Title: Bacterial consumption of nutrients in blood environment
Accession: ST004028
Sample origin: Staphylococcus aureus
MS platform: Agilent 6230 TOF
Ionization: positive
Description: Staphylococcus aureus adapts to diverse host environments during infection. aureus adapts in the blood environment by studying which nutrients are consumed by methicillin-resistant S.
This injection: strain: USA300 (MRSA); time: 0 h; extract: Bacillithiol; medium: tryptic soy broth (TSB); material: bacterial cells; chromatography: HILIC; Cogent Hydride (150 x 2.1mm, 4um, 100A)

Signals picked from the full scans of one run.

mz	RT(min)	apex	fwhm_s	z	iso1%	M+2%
360.982	1.51	1.3e4	4	-	-	-
465.380	1.51	1.3e4	12	-	-	-
520.434	1.51	1.2e4	274	-	-	-
549.083	1.51	1.1e4	4	-	-	-
488.354	1.51	1.0e4	6	-	-	-
299.264	1.52	2.4e4	4	-	-	-
614.488	1.52	2.1e4	316	-	-	-
144.982	1.52	2.0e4	8	-	-	-
458.383	1.52	2.0e4	22	-	-	-
793.319	1.52	1.9e4	404	-	-	-
181.140	1.52	1.8e4	15	-	-	-
586.457	1.52	1.6e4	4	-	-	-
587.278	1.52	1.4e4	225	-	-	-
381.214	1.52	1.3e4	29	-	-	-
468.169	1.52	1.3e4	7	-	-	-
679.451	1.52	1.2e4	17	-	-	-
527.854	1.52	1.2e4	5	-	-	-
356.140	1.52	1.1e4	7	-	-	-
127.054	1.52	1.1e4	5	-	-	-
426.216	1.52	1.0e4	31	-	-	-
670.204	1.52	1.0e4	210	-	-	-
483.165	1.52	9.9e3	13	-	-	-
685.427	1.52	9.3e3	6	-	-	-
110.095	1.54	3.2e4	5	-	-	-
190.110	1.54	2.8e4	10	-	-	-
539.365	1.54	2.3e4	11	-	-	-
523.340	1.54	2.2e4	8	-	-	-
329.088	1.54	2.0e4	4	-	-	-
237.163	1.54	1.7e4	8	-	-	-
296.142	1.54	1.5e4	9	-	-	-
600.470	1.54	1.4e4	27	-	-	-
285.107	1.54	1.4e4	21	-	-	-
432.263	1.54	1.0e4	7	-	-	-
616.137	1.54	9.5e3	197	-	-	-
677.373	1.56	2.9e4	4	-	-	-
255.100	1.56	2.7e4	8	-	-	-
200.096	1.56	1.9e4	17	-	-	-
658.512	1.56	1.7e4	179	-	-	-
88.039	1.56	1.7e4	16	-	-	-
408.329	1.56	1.4e4	6	-	-	-
424.352	1.56	1.3e4	12	-	-	-
533.435	1.56	1.3e4	5	-	-	-
259.188	1.56	1.3e4	4	-	-	-
524.369	1.56	1.1e4	10	-	-	-
421.239	1.56	1.1e4	8	-	-	-
579.346	1.56	1.1e4	6	-	-	-
481.428	1.56	1.1e4	25	-	-	-
467.409	1.56	1.0e4	9	-	-	-
679.335	1.57	2.5e4	4	-	-	-
664.460	1.57	2.2e4	161	-	-	-
322.188	1.57	2.0e4	92	-	-	-
235.146	1.57	1.2e4	12	-	-	-
578.392	1.57	1.1e4	354	-	-	-
466.334	1.57	9.7e3	26	-	-	-
271.129	1.57	8.7e3	14	-	-	-
502.261	1.57	8.3e3	9	-	-	-
238.085	1.59	2.5e4	5	-	-	-
649.348	1.59	1.7e4	5	-	-	-
630.481	1.59	1.2e4	4	-	-	-
719.368	1.59	8.8e3	10	-	-	-
308.131	1.61	1.4e4	12	-	-	-
174.136	1.61	1.3e4	16	-	-	-
551.358	1.61	9.5e3	242	-	-	-
378.325	1.61	9.3e3	57	-	-	-
708.509	1.61	8.8e3	177	-	-	-
168.122	1.61	8.7e3	5	-	-	-
459.313	1.62	9.4e3	30	-	-	-
388.249	1.62	8.6e3	11	-	-	-
1129.496	1.62	8.4e3	330	-	-	-
361.216	1.62	8.3e3	5	-	-	-
333.303	1.62	7.1e3	21	-	-	-
104.071	1.64	3.2e4	7	-	-	-
270.103	1.64	2.8e4	5	-	-	-
255.173	1.64	1.7e4	5	-	-	-
311.133	1.64	1.7e4	4	-	-	-
167.126	1.64	1.3e4	6	-	-	-
260.156	1.64	1.1e4	11	-	-	-
616.470	1.64	9.2e3	5	-	-	-
257.119	1.64	8.6e3	6	-	-	-
363.312	1.64	7.8e3	11	-	-	-
542.228	1.64	7.2e3	10	-	-	-
347.256	1.66	1.8e4	10	-	-	-
413.325	1.66	1.0e4	27	-	-	-
289.158	1.66	8.5e3	10	-	-	-
288.141	1.67	1.8e4	7	-	-	-
228.136	1.67	1.6e4	18	-	-	-
245.084	1.67	1.2e4	5	-	-	-
274.149	1.67	1.0e4	5	-	-	-
1172.518	1.67	7.5e3	171	-	-	-
439.150	1.69	3.5e4	5	-	-	-
309.114	1.69	2.4e4	4	-	-	-
215.175	1.69	2.4e4	4	-	-	-
267.043	1.69	2.0e4	6	-	-	-
302.177	1.69	1.7e4	7	-	-	-
344.330	1.69	1.2e4	4	-	-	-
295.205	1.69	1.1e4	21	-	-	-
765.483	1.69	1.0e4	4	-	-	-
263.179	1.69	7.7e3	11	-	-	-
432.275	1.69	7.6e3	8	-	-	-
319.242	1.71	1.2e4	55	-	-	-
199.081	1.71	1.0e4	4	-	-	-
130.087	1.72	3.6e4	185	-	-	-
453.211	1.72	1.5e4	13	-	-	-
517.365	1.72	1.1e4	26	-	-	-
882.342	1.72	7.7e3	12	-	-	-
465.379	1.72	7.6e3	8	-	-	-
416.281	1.72	7.2e3	6	-	-	-
448.258	1.74	2.1e4	662	-	-	-
235.151	1.74	1.1e4	12	-	-	-
298.097	1.76	2.5e4	4	-	-	-
231.121	1.76	2.4e4	4	-	-	-
209.150	1.76	1.2e4	19	-	-	-
478.207	1.76	1.1e4	21	-	-	-
296.145	1.76	8.3e3	7	-	-	-
419.298	1.76	7.1e3	15	-	-	-
158.047	1.77	3.1e4	8	-	-	-
245.140	1.77	2.8e4	14	-	-	-
123.087	1.77	2.5e4	10	-	-	-
385.167	1.77	1.6e4	265	-	-	-
798.333	1.77	1.4e4	18	-	-	-
387.195	1.77	1.1e4	23	-	-	-
219.042	1.77	9.9e3	4	-	-	-
289.165	1.77	8.2e3	6	-	-	-
719.359	1.77	7.7e3	8	-	-	-
217.103	1.79	2.4e4	4	-	-	-
155.118	1.79	2.0e4	7	-	-	-
776.348	1.79	1.5e4	19	1	47	-
300.201	1.79	1.2e4	7	-	-	-
407.328	1.79	1.0e4	14	-	-	-
267.137	1.79	8.2e3	7	-	-	-
171.055	1.81	3.1e4	4	-	-	-
280.172	1.81	1.1e4	11	-	-	-
392.293	1.81	9.7e3	23	-	-	-
258.105	1.81	9.6e3	4	-	-	-
450.303	1.81	9.4e3	20	-	-	-
513.497	1.81	8.1e3	60	-	-	-
204.091	1.82	3.1e4	20	-	-	-
282.114	1.82	1.4e4	5	-	-	-
479.297	1.82	1.1e4	25	-	-	-
596.377	1.82	9.9e3	146	-	-	-
590.452	1.82	8.9e3	17	-	-	-
432.282	1.82	8.1e3	20	-	-	-
355.281	1.84	1.9e4	9	-	-	-
881.331	1.84	1.4e4	11	-	-	-
644.547	1.84	1.1e4	49	-	-	-
452.382	1.84	1.0e4	29	-	-	-
533.434	1.84	9.9e3	7	-	-	-
667.692	1.84	7.9e3	109	-	-	-
344.087	1.84	7.0e3	9	-	-	-
457.353	1.86	1.5e4	31	-	-	-
771.152	1.86	1.1e4	308	-	-	-
590.445	1.86	9.1e3	57	-	-	-
615.490	1.86	7.3e3	200	-	-	-
144.106	1.87	2.7e4	4	-	-	-
172.062	1.87	1.9e4	8	-	-	-
361.135	1.87	1.4e4	10	-	-	-
234.147	1.87	1.3e4	16	-	-	-
253.112	1.87	1.1e4	5	-	-	-
72.045	1.87	1.0e4	31	-	-	-
127.087	1.87	9.8e3	5	-	-	-
281.157	1.87	9.5e3	5	-	-	-
408.347	1.89	1.4e4	11	-	-	-
381.205	1.89	9.0e3	13	-	-	-
486.177	1.89	8.2e3	5	-	-	-
965.473	1.89	8.1e3	328	-	-	-
229.083	1.91	1.7e4	4	-	-	-
400.145	1.91	1.2e4	6	-	-	-
236.086	1.91	1.1e4	5	-	-	-
115.088	1.91	1.1e4	173	-	-	-
701.345	1.91	1.0e4	23	-	-	-
235.148	1.91	9.5e3	11	-	-	-
57.027	1.91	8.1e3	44	-	-	-
109.076	1.92	2.6e4	6	-	-	-
231.123	1.92	2.6e4	5	-	-	-
158.083	1.92	2.3e4	4	-	-	-
280.165	1.94	1.2e4	7	-	-	-
293.179	1.94	9.7e3	13	-	-	-
492.302	1.94	8.0e3	13	-	-	-
432.277	1.94	7.4e3	13	-	-	-
312.132	1.94	7.2e3	9	-	-	-
477.201	1.96	3.3e4	11	-	-	-
424.362	1.96	1.7e4	38	-	-	-
339.208	1.96	1.2e4	26	-	-	-
931.403	1.96	1.1e4	4	-	-	-
377.199	1.96	8.2e3	19	-	-	-
327.137	1.96	8.0e3	8	-	-	-
227.179	1.96	7.4e3	8	-	-	-
625.347	1.96	7.3e3	141	-	-	-
265.099	1.97	1.3e4	4	-	-	-
275.132	1.97	1.2e4	4	-	-	-
242.152	1.97	1.2e4	5	-	-	-
407.331	1.97	1.0e4	10	-	-	-
571.465	1.97	7.9e3	30	-	-	-
493.177	1.97	7.5e3	4	-	-	-
465.379	1.97	7.2e3	29	-	-	-
458.374	1.99	1.4e4	75	-	-	-
657.278	1.99	1.2e4	22	-	-	-
265.154	1.99	1.1e4	17	-	-	-
554.381	1.99	9.6e3	21	-	-	-
388.257	1.99	9.1e3	26	-	-	-
679.257	1.99	9.1e3	4	-	-	-
677.339	1.99	8.5e3	333	-	-	-
260.162	1.99	8.5e3	5	-	-	-
53.003	1.99	8.1e3	34	-	-	-
482.408	2.01	3.0e4	323	-	-	-
282.113	2.01	9.2e3	6	-	-	-
510.461	2.01	8.2e3	19	-	-	-
159.116	2.01	8.1e3	5	-	-	-
144.107	2.02	3.1e4	7	-	-	-
284.106	2.02	1.8e4	21	-	-	-
309.124	2.02	1.7e4	9	-	-	-
339.122	2.02	1.5e4	25	-	-	-
199.113	2.02	1.5e4	5	-	-	-
519.348	2.02	1.0e4	44	-	-	-
726.498	2.02	7.8e3	4	-	-	-
341.269	2.02	7.5e3	9	-	-	-
380.198	2.02	7.4e3	15	-	-	-
361.130	2.04	2.2e4	7	-	-	-
336.075	2.04	1.9e4	7	-	-	-
600.427	2.04	1.6e4	4	-	-	-
881.359	2.04	1.4e4	10	-	-	-
519.261	2.04	1.0e4	6	-	-	-
263.183	2.04	7.3e3	10	-	-	-
363.312	2.04	7.2e3	15	-	-	-
276.119	2.06	3.3e4	10	-	-	-
881.278	2.06	1.4e4	10	-	-	-
152.066	2.06	1.4e4	20	-	-	-
273.060	2.06	1.3e4	7	-	-	-
127.086	2.06	1.2e4	5	-	-	-
174.135	2.06	1.1e4	7	-	-	-
357.168	2.06	7.7e3	7	-	-	-
257.081	2.07	3.4e4	7	-	-	-
103.092	2.07	3.2e4	167	-	-	-
719.361	2.07	8.1e3	16	-	-	-
220.028	2.09	1.6e4	18	-	-	-
236.096	2.09	1.5e4	8	-	-	-
220.082	2.09	1.3e4	16	-	-	-
365.181	2.09	1.0e4	32	-	-	-
259.184	2.09	9.5e3	9	-	-	-
430.323	2.09	9.1e3	140	-	-	-
209.164	2.09	8.6e3	12	-	-	-
355.227	2.09	8.4e3	23	-	-	-
398.225	2.09	8.3e3	11	-	-	-
356.143	2.11	1.1e4	10	-	-	-
140.079	2.11	1.1e4	24	-	-	-
392.290	2.11	9.9e3	18	-	-	-
295.204	2.11	9.7e3	12	-	-	-
516.418	2.11	9.6e3	169	-	-	-
381.207	2.11	9.1e3	10	-	-	-
310.313	2.11	8.8e3	160	-	-	-
241.109	2.11	8.8e3	15	-	-	-
157.134	2.11	7.7e3	23	-	-	-
350.152	2.11	7.6e3	13	-	-	-
158.083	2.12	3.0e4	5	-	-	-
296.144	2.12	1.0e4	16	-	-	-
261.058	2.12	8.1e3	13	-	-	-
403.228	2.14	8.1e3	5	-	-	-
124.040	2.16	3.2e4	7	-	-	-
539.361	2.16	1.6e4	68	-	-	-
293.178	2.16	9.3e3	13	-	-	-
380.209	2.16	7.9e3	29	-	-	-
509.459	2.17	2.3e4	62	-	-	-
711.096	2.17	1.6e4	314	-	-	-
272.258	2.17	1.5e4	35	-	-	-
259.191	2.17	9.7e3	9	-	-	-
185.098	2.17	9.2e3	9	-	-	-
575.483	2.17	8.4e3	113	-	-	-
165.110	2.17	8.3e3	6	-	-	-
141.104	2.19	2.4e4	7	-	-	-
230.050	2.19	2.0e4	9	-	-	-
208.070	2.19	1.9e4	6	-	-	-
703.455	2.19	1.7e4	53	-	-	-
300.112	2.19	1.5e4	9	-	-	-
701.344	2.19	9.7e3	22	-	-	-
554.380	2.19	9.2e3	9	-	-	-
575.280	2.19	8.7e3	5	-	-	-
679.259	2.19	7.9e3	6	-	-	-
881.361	2.21	1.5e4	8	-	-	-
408.341	2.21	1.4e4	11	-	-	-
695.486	2.21	1.3e4	84	-	-	-
332.108	2.21	1.2e4	20	-	-	-
407.330	2.21	1.1e4	16	-	-	-
997.420	2.21	1.0e4	340	-	-	-
698.501	2.21	9.8e3	65	-	-	-
286.117	2.21	9.3e3	6	-	-	-
381.212	2.21	9.1e3	5	-	-	-
826.603	2.21	7.5e3	4	-	-	-
379.199	2.22	3.0e4	182	-	-	-
123.084	2.22	3.0e4	25	-	-	-
258.110	2.22	2.8e4	9	-	-	-
712.513	2.22	2.7e4	75	1	44	-
302.126	2.22	2.7e4	8	-	-	-
260.058	2.22	1.3e4	6	-	-	-
496.420	2.22	1.1e4	321	-	-	-
758.486	2.22	1.1e4	6	-	-	-
511.210	2.22	7.9e3	5	-	-	-
601.450	2.22	7.7e3	20	-	-	-
703.540	2.22	7.6e3	43	-	-	-
271.145	2.22	7.1e3	19	-	-	-
600.429	2.24	1.6e4	7	-	-	-
375.123	2.24	1.4e4	8	-	-	-
623.392	2.24	1.0e4	7	-	-	-
302.043	2.24	1.0e4	25	-	-	-
138.042	2.24	9.2e3	25	-	-	-
518.262	2.26	3.5e4	8	1	29	-
145.099	2.26	2.1e4	8	-	-	-
167.083	2.26	1.9e4	7	-	-	-
823.304	2.26	1.7e4	19	-	-	-
497.284	2.26	1.2e4	34	-	-	-
520.337	2.26	1.1e4	5	-	-	-
451.314	2.26	8.8e3	23	-	-	-
704.462	2.26	7.5e3	9	-	-	-
636.428	2.26	7.3e3	37	-	-	-
327.126	2.27	9.1e3	16	-	-	-
488.358	2.27	7.8e3	23	-	-	-
427.217	2.27	7.4e3	7	-	-	-
518.349	2.29	1.9e4	182	-	-	-
273.056	2.29	1.8e4	5	-	-	-
212.108	2.29	1.5e4	6	-	-	-
419.195	2.29	1.5e4	10	-	-	-
235.096	2.29	1.4e4	4	-	-	-
332.103	2.29	1.2e4	10	-	-	-
719.358	2.29	8.2e3	108	-	-	-
397.218	2.31	2.8e4	11	-	-	-
174.140	2.31	1.1e4	37	-	-	-
387.148	2.31	1.0e4	7	-	-	-
90.089	2.31	9.7e3	18	-	-	-
527.435	2.31	9.6e3	73	-	-	-
144.118	2.31	9.0e3	15	-	-	-
746.544	2.31	8.5e3	15	-	-	-
554.386	2.31	8.3e3	7	-	-	-
260.171	2.31	7.9e3	20	-	-	-
590.440	2.31	7.5e3	7	-	-	-
310.120	2.32	1.7e4	30	-	-	-
408.336	2.32	1.3e4	20	-	-	-
339.204	2.32	1.1e4	13	-	-	-
377.201	2.32	8.3e3	55	-	-	-
512.419	2.34	1.3e4	214	-	-	-
540.441	2.34	1.2e4	57	-	-	-
413.296	2.34	1.1e4	9	-	-	-
597.300	2.34	1.1e4	12	-	-	-
361.229	2.34	8.8e3	102	-	-	-
598.280	2.34	8.6e3	80	-	-	-
479.300	2.34	8.3e3	5	-	-	-
350.153	2.34	8.1e3	18	-	-	-
719.477	2.34	7.7e3	43	-	-	-
206.141	2.34	7.7e3	42	-	-	-
394.242	2.36	3.2e4	15	-	-	-
256.178	2.36	2.1e4	57	-	-	-
300.205	2.36	1.8e4	60	-	-	-
372.257	2.36	1.6e4	10	-	-	-
794.324	2.36	9.7e3	393	-	-	-
395.235	2.36	9.1e3	4	-	-	-
579.361	2.36	8.3e3	54	-	-	-
510.462	2.36	7.8e3	14	-	-	-
230.177	2.36	7.4e3	29	-	-	-
170.121	2.36	7.3e3	138	-	-	-
256.268	2.37	2.3e4	190	-	-	-
459.315	2.37	1.0e4	15	-	-	-
426.214	2.37	9.9e3	18	-	-	-
169.088	2.37	8.1e3	89	-	-	-
239.154	2.37	7.6e3	9	-	-	-
306.179	2.37	7.5e3	6	-	-	-
593.262	2.37	7.0e3	6	-	-	-
349.149	2.39	2.8e4	62	-	-	-
296.144	2.39	9.8e3	17	-	-	-
229.200	2.39	7.4e3	13	-	-	-
571.277	2.39	7.2e3	7	-	-	-
270.114	2.41	9.8e3	55	-	-	-
540.443	2.41	9.7e3	10	-	-	-
300.113	2.41	8.7e3	5	-	-	-
542.238	2.41	7.4e3	31	-	-	-
229.145	2.41	7.2e3	9	-	-	-
230.049	2.42	1.4e4	8	-	-	-
381.207	2.42	9.4e3	15	-	-	-
197.156	2.42	8.7e3	14	-	-	-
293.177	2.42	8.5e3	9	-	-	-
447.117	2.42	7.5e3	8	-	-	-
208.069	2.44	1.6e4	6	-	-	-
137.064	2.44	1.2e4	5	-	-	-
392.292	2.44	1.0e4	132	-	-	-
479.300	2.44	9.5e3	79	-	-	-
350.159	2.44	7.6e3	8	-	-	-
327.113	2.46	2.5e4	9	-	-	-
465.178	2.46	1.9e4	8	-	-	-
302.124	2.46	1.2e4	10	-	-	-
356.329	2.47	2.8e4	8	-	-	-
290.176	2.47	1.0e4	7	-	-	-
497.279	2.47	9.0e3	5	-	-	-
665.444	2.47	8.2e3	130	-	-	-
824.304	2.47	8.0e3	9	-	-	-
209.165	2.47	7.5e3	26	-	-	-
145.098	2.49	2.3e4	7	-	-	-
258.113	2.49	2.3e4	9	-	-	-
167.083	2.49	2.2e4	7	-	-	-
364.321	2.49	7.9e3	10	-	-	-
138.048	2.49	7.9e3	7	-	-	-
346.063	2.51	2.8e4	47	-	-	-
212.107	2.51	2.2e4	8	-	-	-
149.118	2.51	1.8e4	161	-	-	-
